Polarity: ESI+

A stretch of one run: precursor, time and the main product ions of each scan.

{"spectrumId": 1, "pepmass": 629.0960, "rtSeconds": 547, "data": {"97.0633": 80,"101.0638": 80,"175.1325": 89,"190.9080": 127,"231.1087": 80,"447.2917": 87,"485.3561": 89,"627.3988": 75,"627.5359": 95,"629.0933": 999}}

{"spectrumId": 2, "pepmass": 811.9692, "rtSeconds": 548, "data": {"274.1713": 102,"307.2084": 84,"525.3537": 88,"554.3809": 84,"727.5120": 999,"728.0095": 786,"728.5081": 312,"729.4881": 94,"808.5621": 97,"809.5663": 133}}

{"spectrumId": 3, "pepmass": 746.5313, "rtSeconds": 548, "data": {"115.1122": 160,"117.0924": 148,"173.1545": 230,"243.1741": 100,"247.8369": 116,"272.1978": 167,"487.3212": 125,"743.5627": 999,"743.7340": 95,"744.5658": 443}}

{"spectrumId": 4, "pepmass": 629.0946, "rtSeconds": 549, "data": {"108.0855": 79,"166.1322": 88,"190.9051": 138,"191.8995": 95,"313.1995": 113,"625.4463": 93,"626.4305": 79,"627.4016": 91,"627.4932": 86,"629.0947": 999}}

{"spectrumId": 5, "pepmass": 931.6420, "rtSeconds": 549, "data": {"165.0507": 98,"217.1112": 102,"231.1781": 102,"689.9654": 102,"876.6168": 112,"927.6039": 102,"927.6605": 108,"928.6134": 115,"929.9579": 180,"931.6399": 999}}

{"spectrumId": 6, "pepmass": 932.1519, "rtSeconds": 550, "data": {"99.0839": 258,"108.0862": 199,"310.2902": 199,"564.9420": 225,"793.4848": 205,"845.3810": 238,"881.4854": 212,"929.6707": 999,"930.1523": 258,"930.6417": 814}}

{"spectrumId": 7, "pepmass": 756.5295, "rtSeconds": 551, "data": {"215.1449": 88,"233.1823": 85,"235.1718": 93,"593.4683": 93,"668.9752": 90,"715.2142": 85,"721.3397": 83,"753.5360": 95,"754.5234": 171,"756.5276": 999}}

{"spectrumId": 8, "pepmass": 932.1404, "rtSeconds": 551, "data": {"101.0681": 88,"186.1074": 97,"351.2402": 80,"760.1797": 88,"928.5873": 80,"929.6594": 159,"930.1599": 92,"930.2868": 109,"930.6207": 161,"932.1431": 999}}

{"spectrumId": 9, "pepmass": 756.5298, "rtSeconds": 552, "data": {"101.0783": 52,"157.1251": 44,"272.7039": 67,"411.3621": 44,"449.3151": 44,"728.5815": 52,"754.0495": 104,"754.4929": 72,"754.5573": 88,"756.5294": 999}}

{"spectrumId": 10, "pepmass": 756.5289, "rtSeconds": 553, "data": {"117.0912": 30,"273.8589": 24,"707.8119": 34,"753.2557": 40,"753.5005": 33,"753.5847": 69,"754.0575": 53,"754.5312": 91,"754.5752": 63,"756.5301": 999}}

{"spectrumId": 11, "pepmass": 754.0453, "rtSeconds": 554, "data": {"157.1157": 540,"177.1171": 411,"223.1028": 423,"272.7038": 364,"533.3438": 411,"536.9449": 376,"593.4124": 447,"750.7597": 552,"751.5649": 388,"754.0490": 999}}

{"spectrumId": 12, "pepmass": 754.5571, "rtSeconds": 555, "data": {"157.1217": 369,"185.1374": 392,"191.1268": 292,"250.8580": 284,"503.3246": 515,"541.6653": 338,"723.2878": 300,"749.7182": 315,"751.1614": 338,"754.5563": 999}}

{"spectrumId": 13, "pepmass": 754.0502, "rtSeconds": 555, "data": {"99.0790": 94,"101.0965": 88,"115.1144": 120,"173.1568": 163,"186.1244": 255,"301.2221": 109,"389.2448": 103,"655.8751": 90,"751.5242": 107,"754.0490": 999}}

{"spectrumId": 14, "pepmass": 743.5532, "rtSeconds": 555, "data": {"81.0312": 337,"115.1112": 569,"117.0892": 322,"173.1552": 999,"185.1347": 916,"214.1559": 946,"243.1747": 782,"272.1957": 501,"301.2203": 325,"741.1512": 322}}

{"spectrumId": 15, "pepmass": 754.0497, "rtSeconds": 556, "data": {"108.0838": 246,"117.0936": 147,"173.1527": 192,"175.1348": 231,"214.1529": 201,"243.1774": 246,"737.5067": 186,"751.2544": 165,"751.5684": 213,"754.0524": 999}}

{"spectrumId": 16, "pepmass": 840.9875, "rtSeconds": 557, "data": {"108.0865": 79,"233.1128": 77,"540.8943": 73,"756.5281": 999,"757.0284": 879,"757.5022": 85,"757.5496": 234,"758.0323": 100,"837.1072": 83,"837.5882": 220}}

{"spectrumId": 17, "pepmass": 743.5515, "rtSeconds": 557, "data": {"81.0305": 341,"115.1121": 881,"117.0901": 310,"173.1549": 999,"185.1351": 576,"214.1541": 714,"231.1964": 280,"243.1759": 587,"272.1957": 233,"741.5742": 239}}

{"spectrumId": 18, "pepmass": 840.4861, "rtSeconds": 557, "data": {"97.0618": 61,"756.5293": 999,"757.0244": 608,"757.5319": 347,"758.0159": 107,"836.5997": 86,"836.9047": 124,"837.2468": 137,"837.5807": 200,"838.9335": 63}}

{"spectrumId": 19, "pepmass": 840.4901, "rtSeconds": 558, "data": {"315.8829": 94,"756.5269": 819,"757.0335": 999,"757.5321": 688,"757.5891": 115,"758.0360": 135,"836.9072": 126,"837.2346": 200,"837.5790": 261,"837.9155": 172}}

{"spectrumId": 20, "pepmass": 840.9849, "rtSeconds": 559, "data": {"524.3751": 60,"756.5322": 999,"757.0306": 537,"757.5311": 364,"758.0456": 83,"837.1149": 67,"837.2528": 183,"837.5737": 81,"837.9208": 105,"838.5726": 61}}

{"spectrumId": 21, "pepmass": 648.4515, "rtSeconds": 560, "data": {"80.9481": 94,"108.0797": 114,"117.0923": 244,"147.1013": 136,"211.0986": 128,"215.1435": 122,"626.2903": 105,"645.4563": 108,"645.5145": 211,"648.4450": 999}}

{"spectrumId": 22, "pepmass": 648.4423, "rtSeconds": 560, "data": {"204.1575": 76,"225.1100": 98,"233.1727": 102,"279.6891": 76,"316.9143": 74,"362.7875": 72,"644.9379": 155,"645.5081": 96,"646.4073": 91,"648.4458": 999}}

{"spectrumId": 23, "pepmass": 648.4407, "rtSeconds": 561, "data": {"81.0282": 69,"87.0808": 69,"98.9858": 65,"99.0792": 111,"108.0860": 73,"117.0907": 182,"159.1281": 80,"429.2866": 88,"645.2031": 75,"648.4367": 999}}

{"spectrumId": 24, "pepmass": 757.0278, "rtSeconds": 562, "data": {"87.0494": 10,"487.3178": 10,"491.0974": 12,"748.0320": 14,"749.3310": 10,"753.5609": 17,"754.0548": 24,"754.5422": 44,"755.0518": 18,"757.0298": 999}}

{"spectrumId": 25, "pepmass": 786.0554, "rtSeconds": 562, "data": {"175.1335": 200,"184.8903": 275,"207.0960": 160,"355.2701": 186,"756.5145": 275,"783.1697": 160,"784.2933": 209,"784.3603": 195,"784.5506": 164,"786.0495": 999}}

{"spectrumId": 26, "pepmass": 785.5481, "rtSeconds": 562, "data": {"108.0821": 91,"161.1202": 78,"501.2761": 116,"757.0331": 125,"781.6055": 110,"782.8673": 82,"783.2661": 148,"783.5443": 176,"783.6074": 135,"785.5563": 999}}

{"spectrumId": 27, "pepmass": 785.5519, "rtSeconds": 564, "data": {"115.1160": 33,"173.1494": 22,"273.1957": 22,"318.2289": 23,"774.5486": 22,"781.5721": 29,"782.5748": 26,"783.0858": 48,"783.5932": 47,"785.5477": 999}}

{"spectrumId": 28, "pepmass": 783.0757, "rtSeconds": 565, "data": {"121.0675": 804,"427.3006": 717,"429.2986": 695,"466.2968": 674,"563.3884": 782,"679.4595": 652,"721.2466": 782,"779.5335": 674,"779.5792": 695,"780.5602": 999}}

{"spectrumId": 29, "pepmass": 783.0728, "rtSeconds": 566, "data": {"173.1504": 584,"233.1743": 414,"243.1755": 281,"272.2032": 355,"369.2616": 281,"446.3318": 318,"741.4557": 289,"760.7124": 303,"781.4866": 363,"783.0782": 999}}

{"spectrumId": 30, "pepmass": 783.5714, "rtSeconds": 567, "data": {"115.1103": 468,"173.1524": 489,"175.1246": 286,"272.1922": 377,"372.1264": 363,"582.3907": 258,"774.5554": 300,"779.5258": 238,"781.5467": 279,"783.5717": 999}}
